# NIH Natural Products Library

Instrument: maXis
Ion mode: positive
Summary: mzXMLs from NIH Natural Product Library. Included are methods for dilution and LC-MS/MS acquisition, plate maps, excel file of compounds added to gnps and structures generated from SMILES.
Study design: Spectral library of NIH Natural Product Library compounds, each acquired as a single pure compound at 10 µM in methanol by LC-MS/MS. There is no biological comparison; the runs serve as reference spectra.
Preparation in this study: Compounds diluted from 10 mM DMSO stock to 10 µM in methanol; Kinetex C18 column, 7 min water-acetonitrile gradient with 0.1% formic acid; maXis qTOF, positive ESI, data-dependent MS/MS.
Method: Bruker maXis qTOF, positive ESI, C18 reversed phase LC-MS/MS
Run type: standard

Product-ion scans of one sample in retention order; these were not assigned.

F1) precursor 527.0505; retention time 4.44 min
327.164 57
255.138 30
227.103 41
210.107 29
209.133 28
207.097 36
201.126 28
200.145 30
183.117 42
179.078 39
173.096 32
161.100 55
161.061 28
159.089 45
151.079 28
147.046 28
145.103 28
105.034 100

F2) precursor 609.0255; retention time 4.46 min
551.217 13
550.210 31
549.208 100
522.230 23
522.192 14
521.211 25
490.198 20
489.192 28
428.176 25
427.173 50
368.155 29
367.151 67
339.155 23
233.933 13
159.112 12
123.052 11
121.067 14
105.034 29

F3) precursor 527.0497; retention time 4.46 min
345.180 22
309.142 19
299.168 27
281.160 19
253.159 20
251.107 21
248.125 23
207.098 19
196.124 22
184.121 22
183.120 20
179.079 23
177.092 21
159.078 40
149.097 26
133.065 20
106.037 24
105.033 100

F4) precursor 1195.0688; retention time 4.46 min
650.263 4
611.227 6
610.232 30
609.230 100
551.227 5
550.212 11
549.208 52
522.226 4
489.193 4
471.193 4
428.174 7
427.173 19
399.091 4
385.172 4
368.153 6
367.154 4
348.307 4
145.021 4

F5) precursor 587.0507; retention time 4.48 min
299.164 25
281.154 31
263.142 31
241.123 25
229.120 28
213.126 26
211.109 25
207.100 31
187.112 25
183.117 25
173.096 37
159.080 26
143.085 29
133.066 51
121.065 24
106.039 28
105.070 37
105.034 100

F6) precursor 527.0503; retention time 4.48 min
283.133 15
253.159 17
243.096 14
229.123 22
225.094 16
215.139 17
207.101 22
203.071 16
185.101 17
177.090 20
169.101 17
159.086 14
151.078 15
149.097 14
123.043 17
111.085 14
109.064 16
105.033 100

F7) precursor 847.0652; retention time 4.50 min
610.248 17
609.303 13
609.235 45
608.950 14
608.729 13
550.207 32
549.212 43
539.137 15
523.160 15
367.163 14
359.019 17
282.869 13
265.176 13
262.114 18
261.710 15
261.110 100
189.085 13
185.105 15

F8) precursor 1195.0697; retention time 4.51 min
611.235 10
610.228 49
609.228 100
550.213 20
549.209 69
523.225 4
521.212 10
490.188 5
489.187 13
477.191 4
459.178 12
432.398 3
427.170 21
410.160 3
368.153 10
367.148 19
338.142 5
327.165 3

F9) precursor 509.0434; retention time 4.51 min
506.332 77
261.108 85
251.143 47
241.082 50
239.151 46
227.154 49
221.100 45
220.145 62
218.106 48
198.098 45
193.096 68
170.069 48
154.079 53
149.091 54
121.104 48
121.067 45
106.038 49
105.036 100

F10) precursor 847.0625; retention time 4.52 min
838.794 47
767.699 29
675.872 32
611.255 32
610.240 83
610.199 41
609.236 56
558.481 30
554.879 33
489.190 57
435.013 28
428.232 41
272.160 31
261.108 100
166.098 38
163.111 40
142.090 51
128.950 30

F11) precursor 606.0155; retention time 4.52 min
550.205 21
549.209 100
522.219 16
521.211 53
489.187 50
477.188 13
471.181 11
461.185 16
459.184 18
427.167 50
367.150 60
339.158 14
240.971 11
231.134 15
159.064 10
147.082 13
105.069 13
105.033 15

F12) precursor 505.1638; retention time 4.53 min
503.095 100
459.231 70
446.823 69
387.189 72
371.238 63
368.207 81
333.041 74
332.969 81
284.803 83
270.043 98
250.184 69
239.107 100
221.159 85
219.119 63
156.049 80
149.097 65
140.918 70
128.063 63

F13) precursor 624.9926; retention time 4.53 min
560.227 61
541.167 45
369.093 53
353.104 48
315.213 46
309.161 47
309.070 44
297.041 52
285.045 53
251.072 48
218.221 57
174.095 60
169.064 51
166.992 45
165.097 44
159.087 56
133.103 45
105.030 100

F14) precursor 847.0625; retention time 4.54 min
790.150 19
611.235 18
609.226 55
550.219 34
549.206 20
542.274 18
521.246 20
521.216 16
506.153 17
427.137 21
427.051 15
368.153 21
367.158 17
262.148 17
262.112 20
261.109 100
241.305 17
104.849 21

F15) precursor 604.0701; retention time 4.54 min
549.210 64
443.135 75
427.159 100
425.859 56
421.136 57
309.189 56
281.147 60
269.040 54
241.100 62
241.051 55
221.132 55
211.112 71
197.135 89
170.108 57
149.095 56
144.083 70
133.063 81
105.031 93

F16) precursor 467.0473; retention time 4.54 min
347.969 49
306.097 54
241.127 66
236.160 65
225.118 52
224.126 55
207.101 79
194.106 53
187.105 49
178.104 51
176.081 51
165.090 81
151.073 100
145.100 70
143.083 55
135.147 51
131.089 52
105.034 91

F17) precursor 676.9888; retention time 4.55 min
661.134 34
610.218 36
609.237 100
550.195 31
549.230 45
549.208 54
521.219 50
490.208 31
484.494 33
466.316 32
427.174 39
383.135 29
367.157 30
260.141 30
208.957 31
193.096 30
179.078 31
102.065 45

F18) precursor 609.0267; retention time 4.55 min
551.216 12
550.214 30
549.208 100
522.220 12
521.212 32
490.188 10
489.185 26
459.176 9
428.174 14
427.172 48
417.160 8
399.179 8
384.112 6
368.153 17
367.150 58
339.156 12
197.097 8
105.034 22

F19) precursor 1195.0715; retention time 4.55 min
611.235 7
610.233 31
609.231 100
551.212 2
550.213 12
549.209 33
522.216 2
521.213 5
490.190 2
489.189 5
459.176 2
428.177 2
427.172 9
368.154 2
367.151 5

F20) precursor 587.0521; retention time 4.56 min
309.144 26
285.146 24
283.135 25
281.151 28
263.143 25
211.112 25
207.100 26
195.117 29
179.104 42
149.095 29
149.062 29
147.079 26
145.102 24
133.102 27
133.064 78
121.066 26
105.071 36
105.034 100

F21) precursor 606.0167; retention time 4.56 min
550.206 24
549.209 100
522.216 14
521.216 30
490.193 12
489.187 29
459.172 17
443.134 6
428.174 14
427.170 58
399.173 8
368.151 8
367.150 43
349.142 7
339.155 9
159.082 7
137.061 6
105.033 13

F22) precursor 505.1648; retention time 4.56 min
489.762 60
465.329 65
364.406 61
345.169 65
290.207 53
263.154 84
240.934 55
226.103 99
223.111 52
222.149 53
211.118 66
210.108 61
195.106 57
163.109 56
157.100 100
154.898 69
149.092 58
131.081 66

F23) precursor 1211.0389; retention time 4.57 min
1058.455 9
1035.754 9
627.210 19
626.196 52
625.207 100
611.231 10
609.225 21
566.203 12
549.202 9
537.205 10
471.999 8
454.870 8
402.894 12
399.104 12
397.816 10
381.680 10
369.094 9
229.000 12

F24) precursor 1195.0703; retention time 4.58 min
612.237 6
611.233 10
610.237 38
609.231 100
551.207 5
550.210 9
549.211 40
549.111 3
545.111 3
521.202 5
490.186 4
489.190 3
460.173 3
459.182 6
427.170 6
368.154 6
367.155 5
314.768 3

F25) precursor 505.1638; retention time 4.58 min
423.747 57
420.178 54
417.884 51
357.170 59
347.168 51
293.088 75
275.058 48
273.166 51
271.216 46
271.150 46
265.097 89
250.921 55
199.122 54
176.139 49
167.090 60
142.078 54
107.086 46
105.033 100

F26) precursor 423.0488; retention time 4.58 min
325.156 10
315.136 12
259.056 19
250.194 11
232.072 11
231.063 22
207.029 11
203.065 10
154.890 14
152.074 13
151.084 30
150.074 15
149.071 100
120.044 10
109.075 12
108.063 21
107.061 54
105.059 11

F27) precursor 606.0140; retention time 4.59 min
550.216 35
549.205 100
521.212 53
490.191 21
489.190 72
427.232 17
427.170 86
390.183 23
389.171 23
367.146 77
355.037 21
339.156 27
309.084 32
161.101 25
159.119 18
157.101 17
109.060 17
105.037 18

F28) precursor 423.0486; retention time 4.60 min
326.392 35
276.988 25
259.054 26
254.947 28
243.055 24
232.076 30
231.063 30
218.789 27
158.939 37
151.089 29
149.071 100
147.082 27
129.097 29
121.086 33
119.033 36
107.059 55
105.046 27
98.974 27

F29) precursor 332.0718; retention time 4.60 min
315.193 21
314.196 21
314.164 26
302.094 25
296.163 21
242.113 45
212.845 21
200.080 24
198.084 24
189.073 24
188.070 100
186.089 22
186.056 26
174.057 38
170.060 58
162.051 29
155.200 28
142.073 35

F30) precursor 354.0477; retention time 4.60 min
337.286 47
337.257 62
292.888 22
272.157 42
270.050 73
266.149 82
262.925 80
212.912 100
200.996 85
198.900 47
196.848 64
184.847 76
179.038 62
160.130 71
149.068 96
148.903 45
144.083 49
